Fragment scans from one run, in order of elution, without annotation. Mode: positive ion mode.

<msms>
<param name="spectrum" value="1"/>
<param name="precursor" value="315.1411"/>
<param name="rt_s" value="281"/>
<Mz>149.0596 250.9349 180.1032 252.0620 150.0617 118.0653 215.9710 111.0490 234.9948 181.1183 273.0700 95.0464 162.0621 190.0565 204.0841 105.0342 147.1098 191.9754 253.1337 99.9839 313.2673 185.0172</Mz>
<intensity>999 121 109 86 79 70 67 63 63 58 56 53 53 53 53 51 51 51 51 49 46 42</intensity>
</msms>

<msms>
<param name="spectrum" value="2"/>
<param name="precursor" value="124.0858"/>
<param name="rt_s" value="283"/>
<Mz>124.0876 84.0446 84.0272</Mz>
<intensity>999 37 32</intensity>
</msms>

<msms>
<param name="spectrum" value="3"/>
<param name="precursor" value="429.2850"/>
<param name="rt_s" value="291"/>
<Mz>429.2820 141.0770 351.0849 363.1615 387.2411 216.0927 348.8799 413.3015 229.0180 359.1923 97.0640 169.1030 200.1519 289.0642 230.9538 159.0131 226.9520 266.9218 385.9754 125.0273 149.1329 198.9763</Mz>
<intensity>999 97 90 90 82 79 79 67 64 64 61 61 61 61 59 54 54 54 54 51 51 51</intensity>
</msms>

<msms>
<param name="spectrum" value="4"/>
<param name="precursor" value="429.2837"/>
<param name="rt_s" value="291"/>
<Mz>429.2830 414.3131 254.1984 413.3005 197.9583 359.9088 228.1460 241.1987 418.0199 144.9985 257.2028 263.0637 387.0888 422.2455 132.1062 171.1202 427.3110 204.9760 312.1308 319.2043 187.0928 235.0910</Mz>
<intensity>999 173 128 98 89 89 87 81 81 75 75 75 73 73 70 67 67 61 61 61 59 59</intensity>
</msms>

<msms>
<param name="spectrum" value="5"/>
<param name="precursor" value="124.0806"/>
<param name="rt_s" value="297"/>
<Mz>108.0432</Mz>
<intensity>999</intensity>
</msms>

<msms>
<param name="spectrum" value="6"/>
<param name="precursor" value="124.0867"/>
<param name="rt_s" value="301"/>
<Mz>124.0854 98.0089 83.0581</Mz>
<intensity>999 69 42</intensity>
</msms>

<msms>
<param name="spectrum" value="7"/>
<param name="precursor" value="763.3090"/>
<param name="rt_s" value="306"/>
<Mz>299.1386 475.1720 300.1432 476.1755 241.1307 761.3047 301.1472 476.1229 271.1397 255.1540 430.1736 475.0991 583.2593 239.1174 225.1057 251.7358 540.9219 212.1122 253.1487 197.1024 211.0852 274.0826</Mz>
<intensity>999 955 313 145 129 98 69 60 56 48 47 46 44 42 40 36 32 31 31 30 30 30</intensity>
</msms>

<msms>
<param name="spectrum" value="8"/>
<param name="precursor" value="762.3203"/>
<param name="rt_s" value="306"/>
<Mz>299.1399 475.1718 476.1790 300.1431 299.0844 241.1350 297.1210 477.1721 253.1320 395.1576 284.1155 760.2918 301.1326 537.7396 733.2288 583.2480 272.1497 759.2863 254.2941 381.0421</Mz>
<intensity>999 964 271 138 81 68 60 48 47 44 43 43 41 39 37 33 33 32 31 31</intensity>
</msms>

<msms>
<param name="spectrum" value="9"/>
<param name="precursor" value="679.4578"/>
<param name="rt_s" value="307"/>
<Mz>679.4607 184.0706 204.0859 305.1331 622.0270 333.2086 275.0353 298.9731 164.9831 330.7617 559.1339 413.9152 520.5406 243.9389 432.6990 300.9654 597.2895 149.1345 522.2195 659.3085 538.5144 658.2714</Mz>
<intensity>999 159 123 120 116 113 107 104 101 101 95 89 89 86 86 80 80 77 77 77 74 74</intensity>
</msms>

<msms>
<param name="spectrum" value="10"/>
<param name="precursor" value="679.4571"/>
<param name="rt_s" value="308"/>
<Mz>679.4589 644.8670 580.2833 676.5449 523.9066 215.0034 439.0405 393.2231 508.2114 592.7667 380.9714 561.1547 583.0366 450.8132 255.1486 640.2842 136.0800 367.0911 432.2491 502.5066 583.3546 677.3895</Mz>
<intensity>999 54 52 47 43 42 42 41 41 41 39 39 38 37 35 35 33 33 33 33 33 33</intensity>
</msms>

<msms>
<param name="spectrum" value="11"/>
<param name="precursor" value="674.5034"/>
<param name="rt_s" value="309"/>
<Mz>674.5128 117.0922 174.1653 657.4721 329.1774 505.2461 631.9406 587.7943 159.0088 644.7894 194.9391 276.1340 291.1781 581.3080 175.1364 427.3500 637.0762 640.3418 203.0799 582.0350 157.1192 500.2560</Mz>
<intensity>999 449 297 282 261 246 246 232 224 224 203 203 203 195 188 188 188 188 181 181 174 174</intensity>
</msms>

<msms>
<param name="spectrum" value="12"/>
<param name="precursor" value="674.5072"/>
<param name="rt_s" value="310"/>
<Mz>674.4980 466.9685 657.4522 209.0456 139.0760 525.0057 657.4996 658.4662 117.9945 117.0939 184.0586 242.1124 115.0895 239.9582 561.4213 100.0817 313.0549 525.1816 291.2178 359.9749 608.0173 662.7057</Mz>
<intensity>999 319 294 285 269 269 260 252 243 235 235 235 227 227 227 218 218 218 210 210 210 210</intensity>
</msms>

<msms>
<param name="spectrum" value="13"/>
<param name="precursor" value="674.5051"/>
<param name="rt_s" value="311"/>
<Mz>674.5010 115.0819 349.2560 184.0720 419.9333 523.4180 175.1329 614.0135 320.1037 598.5712 176.1386 276.9884 657.4971 659.4740 99.0779 117.0903 233.1759 569.5062 575.9378 156.1460 365.1659 536.5379</Mz>
<intensity>999 270 221 175 171 166 150 142 137 133 129 129 129 129 125 125 125 121 121 117 117 117</intensity>
</msms>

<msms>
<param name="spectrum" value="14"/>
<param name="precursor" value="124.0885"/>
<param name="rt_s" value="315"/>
<Mz>124.0869 84.0393 99.9433</Mz>
<intensity>999 46 42</intensity>
</msms>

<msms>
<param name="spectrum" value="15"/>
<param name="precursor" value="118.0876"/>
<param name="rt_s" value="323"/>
<Mz>118.0866 87.0033</Mz>
<intensity>999 47</intensity>
</msms>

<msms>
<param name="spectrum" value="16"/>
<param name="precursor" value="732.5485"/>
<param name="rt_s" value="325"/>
<Mz>732.5532 175.1296 470.8643 117.0949 473.9023 580.7650 380.1915 614.8709 622.9731 418.9101 634.3072 184.1089 225.1652 170.0093 179.1679 495.0794 184.0712 421.2583 82.9395 241.1232 607.3314 115.0607</Mz>
<intensity>999 814 728 699 671 542 514 485 485 457 442 428 414 371 371 371 342 342 328 328 328 314</intensity>
</msms>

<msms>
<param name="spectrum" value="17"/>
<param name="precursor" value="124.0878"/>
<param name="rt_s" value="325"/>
<Mz>124.0855 123.0928 124.0372 124.0194</Mz>
<intensity>999 168 112 32</intensity>
</msms>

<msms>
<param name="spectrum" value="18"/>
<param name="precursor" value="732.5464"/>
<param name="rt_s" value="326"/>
<Mz>732.5429 117.0909 631.4959 184.0711 472.0315 178.0238 296.1634 201.1267 229.9814 408.1407 284.0463 175.1349 185.0602 338.3415 397.2147 423.1017 638.9895 672.2556 691.1367 187.0005 545.9874 721.3375</Mz>
<intensity>999 591 296 272 232 224 224 216 208 208 200 184 176 176 176 176 176 176 176 168 168 168</intensity>
</msms>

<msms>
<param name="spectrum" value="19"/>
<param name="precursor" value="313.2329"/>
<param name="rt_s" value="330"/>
<Mz>313.2327 149.0599 217.0316 168.0727 291.0168 230.8914 235.1363 165.0907 203.0831 223.0303 101.0000 170.1036 174.9899 292.9655 194.9034 265.1591 288.1211 149.0327 271.1678 293.2099 310.9670</Mz>
<intensity>999 201 104 97 94 84 80 77 74 74 67 67 67 67 60 60 57 54 54 54 54</intensity>
</msms>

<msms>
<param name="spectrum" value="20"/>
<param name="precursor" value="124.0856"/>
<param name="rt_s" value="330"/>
<Mz>124.0866 116.9711 107.0222</Mz>
<intensity>999 34 29</intensity>
</msms>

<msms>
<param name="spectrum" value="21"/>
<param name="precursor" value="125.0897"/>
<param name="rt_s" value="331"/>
<Mz>84.0434 84.0571 83.0611 120.9784</Mz>
<intensity>999 836 790 395</intensity>
</msms>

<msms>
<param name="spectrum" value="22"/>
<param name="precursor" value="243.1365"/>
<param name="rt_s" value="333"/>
<Mz>243.1369 95.0864 222.1480 179.8537 132.9554 219.0292 155.0967 175.0235 193.0473 85.1000 95.0616 238.9525 219.0149 144.9886 164.0808</Mz>
<intensity>999 116 112 103 89 89 83 83 83 79 66 66 63 60 60</intensity>
</msms>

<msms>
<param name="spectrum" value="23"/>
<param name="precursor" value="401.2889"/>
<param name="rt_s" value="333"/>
<Mz>401.2868 378.0028 188.0884 399.2896 152.0091 346.0811 214.9145 74.9280 255.2163 315.1555 399.0842 302.9553 305.0915 157.0288 264.9234 274.9482 339.0380 339.2259 355.1064 203.1438 310.1787 397.9235</Mz>
<intensity>999 118 72 72 65 63 57 53 49 49 49 46 46 44 42 42 42 42 42 40 40 40</intensity>
</msms>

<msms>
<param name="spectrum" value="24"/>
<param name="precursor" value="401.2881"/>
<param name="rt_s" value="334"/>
<Mz>401.2881 399.3124 385.8468 382.0132 376.9968 378.0039 223.1020 259.0724 140.1537 279.1610 385.6945 215.1887 257.1065 356.9972 221.0382 161.0042 198.1452 298.1308 344.9602 350.9466 185.0752 277.1053</Mz>
<intensity>999 132 86 74 72 72 56 56 55 55 51 49 49 49 47 46 44 44 44 42 40 40</intensity>
</msms>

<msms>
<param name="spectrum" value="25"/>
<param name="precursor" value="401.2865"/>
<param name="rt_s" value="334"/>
<Mz>401.2837 399.3175 347.6805 340.3502 378.0029 184.0697 225.1679 357.8700 295.0625 115.0869 278.1293 154.0755 239.0842 239.2381 243.0877 367.1992 399.2653 161.9639 188.9152 289.1765 377.2153 339.2213</Mz>
<intensity>999 146 109 104 90 87 87 87 76 73 73 70 70 67 65 65 65 62 62 62 62 56</intensity>
</msms>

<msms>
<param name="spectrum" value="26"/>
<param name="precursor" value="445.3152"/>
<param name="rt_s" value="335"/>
<Mz>445.3125 265.2527 412.8378 250.8833 178.0248 362.9034 186.0767 164.9304 156.0405 136.9290 256.1065 345.0827 258.9395 373.9881 301.9664 316.9935 345.2290 219.1418 428.3272 325.1835 165.0906 282.2313</Mz>
<intensity>999 141 96 87 82 79 73 71 65 62 62 62 59 59 56 56 56 54 54 51 48 48</intensity>
</msms>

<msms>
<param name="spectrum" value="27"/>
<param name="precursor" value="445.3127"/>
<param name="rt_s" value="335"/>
<Mz>445.3123 428.3352 401.4786 251.0639 110.0739 217.9855 321.1584 97.0671 346.6520 238.8565 261.0257 277.9895 117.0900 348.0112 331.0807 378.9019 256.9782 404.0108 269.0041 148.0549 332.2077 283.2823</Mz>
<intensity>999 117 111 108 105 105 101 98 95 89 89 89 86 86 83 83 80 80 77 74 74 71</intensity>
</msms>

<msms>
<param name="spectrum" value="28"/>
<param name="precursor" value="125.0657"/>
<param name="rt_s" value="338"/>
<Mz>120.9814 84.9585 83.0578 120.0202</Mz>
<intensity>999 782 695 413</intensity>
</msms>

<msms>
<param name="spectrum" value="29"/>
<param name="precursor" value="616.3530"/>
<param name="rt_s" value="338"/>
<Mz>267.9416 393.9703 247.9321 331.9536 245.9411 413.9774 558.0222 289.9439 455.9880 287.9464 539.9973 285.9476 349.9641 212.9152 269.9370 247.9972 475.9992 274.9337 329.9551 125.9897 164.9556 291.9405</Mz>
<intensity>999 886 773 755 589 505 488 446 446 440 399 392 380 363 351 327 327 321 315 285 285 274</intensity>
</msms>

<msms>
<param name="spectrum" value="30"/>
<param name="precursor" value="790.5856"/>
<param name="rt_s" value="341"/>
<Mz>184.0738 790.5856 787.6829 117.0913 175.1332 788.6735 184.0505 209.0859 124.9947 227.1215 307.2286 168.0400 699.8212 185.0807 739.1675 353.1301 99.0808 787.1751 533.0268 781.0721 273.1729 278.2828</Mz>
<intensity>999 671 265 237 192 187 182 173 164 155 155 146 146 137 137 132 110 110 105 105 100 100</intensity>
</msms>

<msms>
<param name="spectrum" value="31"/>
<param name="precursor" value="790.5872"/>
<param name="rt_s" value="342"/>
<Mz>184.0703 790.5961 117.0928 787.6684 125.0009 168.0452 169.0426 273.2210 788.6651 254.8825 450.2213 121.0536 475.3253 773.5723 189.1134 407.2875 647.3334 368.8195 582.6591 774.5810 637.5059 665.2079</Mz>
<intensity>999 595 502 362 274 197 181 166 160 150 145 140 140 140 135 135 135 129 129 129 124 124</intensity>
</msms>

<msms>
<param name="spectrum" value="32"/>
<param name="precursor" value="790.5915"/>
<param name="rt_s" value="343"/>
<Mz>184.0726 787.6721 790.5815 117.0908 175.1341 233.1792 118.0908 168.0372 144.0791 391.0728 265.0422 788.7040 125.0322 201.0113 361.0177 696.0244 776.5400 460.8115 169.0295 660.7444 186.0840 289.2049</Mz>
<intensity>999 256 221 144 135 131 125 118 115 106 93 93 90 90 90 86 86 83 80 80 77 77</intensity>
</msms>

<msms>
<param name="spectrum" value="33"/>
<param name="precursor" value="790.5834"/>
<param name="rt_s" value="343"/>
<Mz>184.0742 787.6755 168.0378 773.5742 186.0626 788.6526 788.5931 673.0186 81.0420 169.0529 534.1142 597.9078 711.3868 168.0070 186.9109 558.0450 280.9110 427.7817 485.0075 523.3996 525.4133 548.0128</Mz>
<intensity>999 581 193 157 140 118 111 104 101 101 95 95 95 88 88 88 85 85 82 82 82 82</intensity>
</msms>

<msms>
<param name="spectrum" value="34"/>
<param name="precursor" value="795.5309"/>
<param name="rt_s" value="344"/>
<Mz>370.0094 473.8170 317.1575 347.0626 622.1165 431.9786 408.1860 525.2825 780.6403 431.2640 648.2380 693.1754 318.8662 344.9959 458.0045 791.5873 376.9701 391.2011 435.1927 705.2008 341.9078 680.2774</Mz>
<intensity>999 974 779 755 755 707 682 682 658 609 609 609 585 560 560 560 536 536 536 536 511 511</intensity>
</msms>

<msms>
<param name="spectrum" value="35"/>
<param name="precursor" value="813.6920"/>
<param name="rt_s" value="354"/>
<Mz>184.0731 124.9963 811.6649 475.5053 253.0647 686.3845 706.3475 182.9912 616.9482 532.1604 178.9876 226.9334 257.9468 222.8903 570.2401 757.8834 176.0918 210.2267 345.8877 356.1413 185.0800 730.1915</Mz>
<intensity>999 141 104 81 79 76 74 65 65 62 60 60 58 55 55 55 51 51 49 49 46 46</intensity>
</msms>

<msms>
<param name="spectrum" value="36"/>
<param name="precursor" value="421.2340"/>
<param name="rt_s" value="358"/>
<Mz>421.2384 321.1465 419.1899 221.0527 419.3128 141.0941 117.0697 368.7335 81.0674 227.1294 360.4464 147.0151 162.9753 221.0065 414.1942 220.9192 381.1636 322.1410 419.6833 399.2901 331.8936 361.1523</Mz>
<intensity>999 172 105 84 84 76 72 69 65 60 60 55 55 55 55 53 53 50 50 48 45 45</intensity>
</msms>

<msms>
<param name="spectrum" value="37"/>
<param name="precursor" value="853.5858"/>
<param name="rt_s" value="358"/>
<Mz>853.5897 184.0721 412.7207 558.6149 262.1862 456.1935 422.3232 849.6457 851.2094 175.1376 432.9650 502.3355 850.5992 840.9835 850.4089 557.3470 578.5184 740.9933 851.8048 330.9799 770.8155 579.3290</Mz>
<intensity>999 94 71 71 67 64 60 60 60 54 51 51 49 47 47 45 45 45 45 43 43 41</intensity>
</msms>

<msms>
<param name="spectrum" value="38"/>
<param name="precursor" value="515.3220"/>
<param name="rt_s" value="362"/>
<Mz>515.3177 327.2817 106.0506 95.0870 76.0359 449.2456 512.2844 513.2852 249.1247 287.0584 215.0162 464.8311 230.2534 354.0065 381.1957 423.8136 473.5373 189.1642 256.9576 325.1458 445.9435 174.0067</Mz>
<intensity>999 118 92 89 77 77 75 75 68 65 60 60 55 55 55 55 55 53 53 53 53 51</intensity>
</msms>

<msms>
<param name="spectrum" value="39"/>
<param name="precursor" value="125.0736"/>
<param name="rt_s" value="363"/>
<Mz>125.0771 83.0589 84.9575 84.0560</Mz>
<intensity>999 232 232 163</intensity>
</msms>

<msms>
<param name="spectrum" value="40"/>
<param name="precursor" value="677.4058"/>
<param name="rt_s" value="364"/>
<Mz>677.4145 184.0753 675.5322 631.3926 185.0779 538.5181 403.2332 538.6156 229.0654 229.1664 329.1613 226.1170 539.5134 81.9307 242.0376 365.1489 134.8930 236.2383 632.4199 125.0719 237.1065 255.1469</Mz>
<intensity>999 747 205 168 139 97 95 95 87 84 82 76 76 74 74 74 71 71 71 66 66 63</intensity>
</msms>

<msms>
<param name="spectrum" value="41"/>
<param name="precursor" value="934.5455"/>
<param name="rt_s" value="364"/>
<Mz>204.0861 475.1681 682.6335 366.1363 683.6498 665.6365 862.4016 664.6285 512.2005 574.3727 107.0671 844.2818 282.2868 861.3574 350.1449 932.4927 545.9461 666.6167 862.4439 127.0417 931.5211 682.5105</Mz>
<intensity>999 245 245 190 166 153 153 150 143 136 129 122 116 116 109 109 105 105 105 102 99 95</intensity>
</msms>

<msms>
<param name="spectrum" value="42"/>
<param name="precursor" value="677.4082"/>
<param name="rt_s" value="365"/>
<Mz>184.0758 677.4131 675.5475 186.0798 539.5322 675.5084 631.4109 472.1309 337.1013 538.5047 533.4589 658.0256 574.8856 187.9455 367.1986 86.0940 220.0424 256.2687 452.8181 540.6991 632.3998 185.0797</Mz>
<intensity>999 692 216 144 107 99 92 87 79 79 77 77 69 64 64 62 62 62 62 62 59 57</intensity>
</msms>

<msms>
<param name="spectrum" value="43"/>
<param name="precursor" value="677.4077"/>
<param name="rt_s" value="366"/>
<Mz>184.0743 677.4069 675.5443 281.0356 365.1331 631.4014 213.0698 674.2411 607.1068 89.0572 537.5101 346.8910 303.1315 593.3205 235.8870 644.0056 247.2485 292.9984 471.2894 540.1959 585.3875 195.0341</Mz>
<intensity>999 280 159 94 81 73 67 63 56 54 54 52 50 50 48 46 44 44 44 44 44 42</intensity>
</msms>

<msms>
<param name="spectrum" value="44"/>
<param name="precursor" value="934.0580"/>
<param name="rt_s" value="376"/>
<Mz>204.0867 682.6332 861.3214 366.1426 138.0538 683.6483 665.6279 144.0682 350.1402 664.6303 512.1852 496.3319 715.2847 126.0530 365.1559 528.1902 684.6411 301.1581 127.0396 883.3588 475.1745 682.5464</Mz>
<intensity>999 562 322 260 212 192 187 150 142 132 115 112 105 102 97 97 97 95 92 87 82 82</intensity>
</msms>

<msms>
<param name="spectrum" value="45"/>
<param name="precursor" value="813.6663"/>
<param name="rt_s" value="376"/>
<Mz>184.0756 326.3020 124.9999 352.0797 551.5154 552.5341 261.0421 120.0099 466.7621 674.1322 323.2169 355.9010 377.9849 811.3527 501.0427 521.2484 613.8249 792.2001 659.4463 501.7298 577.0972 809.6666</Mz>
<intensity>999 72 64 64 59 59 57 53 48 48 46 43 43 43 41 41 41 41 40 38 36 36</intensity>
</msms>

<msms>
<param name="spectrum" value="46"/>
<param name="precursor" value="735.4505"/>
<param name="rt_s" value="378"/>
<Mz>735.4494 689.4387 184.0724 732.5281 144.0710 732.5659 198.0889 195.1042 300.9988 683.1514 225.1243 423.7024 467.8613 219.9260 305.9987 706.1270 495.4500 177.1648 215.1302 234.8757 133.0867 437.1692</Mz>
<intensity>999 172 160 104 101 101 92 85 82 82 78 73 71 66 66 66 64 57 57 57 54 54</intensity>
</msms>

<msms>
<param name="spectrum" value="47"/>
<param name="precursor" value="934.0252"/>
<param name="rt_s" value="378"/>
<Mz>204.0892 186.0821 682.6507 683.6333 350.1390 682.6168 144.0697 366.1409 664.6370 126.0567 658.2612 646.6102 168.0670 284.1121 664.6010 301.1000 434.4161 665.6232 715.2654 300.1503 766.0703 895.9722</Mz>
<intensity>999 385 274 238 232 217 190 184 162 150 141 129 114 114 102 99 96 96 96 84 84 84</intensity>
</msms>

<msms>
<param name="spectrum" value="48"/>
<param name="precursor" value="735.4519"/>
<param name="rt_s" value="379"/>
<Mz>735.4449 184.0742 732.5401 689.4461 185.0721 226.9504 519.9424 691.3817 133.0844 373.1076 612.3257 197.0543 588.2969 647.4228 207.9422 492.8169 732.4972 184.0513 253.2728 306.0307 355.8398 731.3914</Mz>
<intensity>999 422 233 182 135 118 111 108 105 105 101 91 91 91 88 88 88 84 81 78 78 78</intensity>
</msms>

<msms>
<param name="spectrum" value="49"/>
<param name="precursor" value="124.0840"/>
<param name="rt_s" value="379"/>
<Mz>124.0866 83.0594 84.9558 95.0835</Mz>
<intensity>999 53 31 26</intensity>
</msms>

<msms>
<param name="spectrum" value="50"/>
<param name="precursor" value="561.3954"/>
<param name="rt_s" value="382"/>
<Mz>561.3979 485.8462 458.9086 236.1119 310.1821 553.2623 184.0779 256.1038 437.7179 453.3785 522.1118 195.9658 463.0185 400.9492 521.3208 90.0635 495.2372 513.2526 152.0786 142.9542 142.9032 156.0784</Mz>
<intensity>999 64 55 50 50 48 47 47 47 47 43 41 41 40 40 38 38 38 36 33 31 31</intensity>
</msms>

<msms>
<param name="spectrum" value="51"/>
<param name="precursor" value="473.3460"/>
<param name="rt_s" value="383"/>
<Mz>473.3470 274.9828 363.1814 207.1028 430.0305 251.2607 131.0865 293.0818 113.0596 386.0782 432.2334 196.9879 292.9072 427.0489 449.1523 177.1516 317.9566 345.2129 231.1746 419.2320 117.0790 467.3517</Mz>
<intensity>999 76 74 69 69 67 58 56 54 52 52 50 48 48 48 45 43 43 41 41 39 39</intensity>
</msms>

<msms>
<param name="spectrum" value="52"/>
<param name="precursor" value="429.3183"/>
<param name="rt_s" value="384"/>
<Mz>429.3194 82.9444 330.9328 426.3072 426.3642 146.9930 361.0682 370.8922 150.1314 215.0352 239.1071 339.2166 426.8174 227.9530 427.3644 310.1118 386.3331 393.2568 132.9878 382.2350 426.2426 228.9131</Mz>
<intensity>999 78 73 65 65 63 63 61 58 56 56 53 51 49 49 46 46 46 44 44 44 41</intensity>
</msms>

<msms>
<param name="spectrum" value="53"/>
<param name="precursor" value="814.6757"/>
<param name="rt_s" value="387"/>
<Mz>184.0744 814.6877 124.9985 185.0807 204.0807 355.2274 628.5945 467.2248 462.8162 509.8843 622.5137 153.1125 182.1023</Mz>
<intensity>999 122 93 86 55 37 37 35 34 34 32 31 31</intensity>
</msms>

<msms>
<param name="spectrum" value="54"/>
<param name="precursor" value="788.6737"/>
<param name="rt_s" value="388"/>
<Mz>184.0722 185.0777 124.9986 788.6777 507.9170 549.2557 362.9395 236.2360 380.1840 786.6088 702.5249 279.0769 671.1299 125.0217 258.0939 433.2189 655.2963 751.9889 89.0592 186.0123 168.0310 183.8918</Mz>
<intensity>999 177 88 85 59 57 54 50 50 50 49 47 44 42 41 41 37 37 36 36 34 34</intensity>
</msms>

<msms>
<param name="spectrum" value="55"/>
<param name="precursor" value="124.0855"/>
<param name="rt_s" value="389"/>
<Mz>124.0866 83.0614 108.0526</Mz>
<intensity>999 31 16</intensity>
</msms>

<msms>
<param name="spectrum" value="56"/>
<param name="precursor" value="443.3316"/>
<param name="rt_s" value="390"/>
<Mz>423.3614 95.0834 219.1756 215.1814 441.3094 207.1807 221.1900 346.2371 202.1707 224.0596 79.0525 205.1946 216.9841 319.2120 405.2589 426.3853 301.2536 416.8786 153.1333 164.9301 177.1656 229.1955</Mz>
<intensity>999 910 790 582 582 492 492 432 418 418 403 403 403 403 403 403 388 358 343 343 343 343</intensity>
</msms>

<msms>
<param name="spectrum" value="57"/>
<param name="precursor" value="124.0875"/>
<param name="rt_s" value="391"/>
<Mz>124.0871 91.9413</Mz>
<intensity>999 17</intensity>
</msms>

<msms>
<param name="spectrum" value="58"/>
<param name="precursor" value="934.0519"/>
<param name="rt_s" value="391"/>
<Mz>204.0891 186.0771 682.6353 683.6315 664.6353 350.1460 168.0681 138.0549 282.2821 512.1978 367.1456 715.2872 126.0547 861.3282 366.1389 689.6356 90.9638 126.0415 341.2920 530.2231 684.6469 104.1053</Mz>
<intensity>999 501 456 300 253 248 223 195 164 161 139 136 134 120 114 103 97 95 89 89 89 86</intensity>
</msms>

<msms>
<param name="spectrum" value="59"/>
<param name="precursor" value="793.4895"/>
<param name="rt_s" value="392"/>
<Mz>793.4932 184.0719 87.0430 789.5400 747.4991 663.8120 173.1178 391.9359 790.7020 457.2658 399.3795 314.0839 401.9738 459.1334 277.0352 191.9694 435.9819 573.3736 710.0747 748.4540 790.6622 135.0054</Mz>
<intensity>999 287 214 174 144 140 110 107 107 95 92 79 79 79 76 70 70 70 70 70 70 67</intensity>
</msms>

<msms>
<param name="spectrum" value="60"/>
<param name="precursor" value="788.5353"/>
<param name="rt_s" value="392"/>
<Mz>184.0744 87.0406 168.0361 698.8747 614.3718 707.8218 203.1270 354.3095 198.9761 689.3777 195.0066 87.0113 777.8724 123.0805 287.1326 461.2469 652.8186 669.9821</Mz>
<intensity>999 85 72 46 45 44 40 40 36 36 35 33 32 31 31 31 31 31</intensity>
</msms>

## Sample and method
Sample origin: Homo sapiens
Mass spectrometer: impact
Run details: material: feces; extract: ethanol-water (9:1); method: C18 reverse phase, ESI positive, Maxis Impact HD; clinical group: healthy; time: day 18
Study: Malawi Legume Study
Accession: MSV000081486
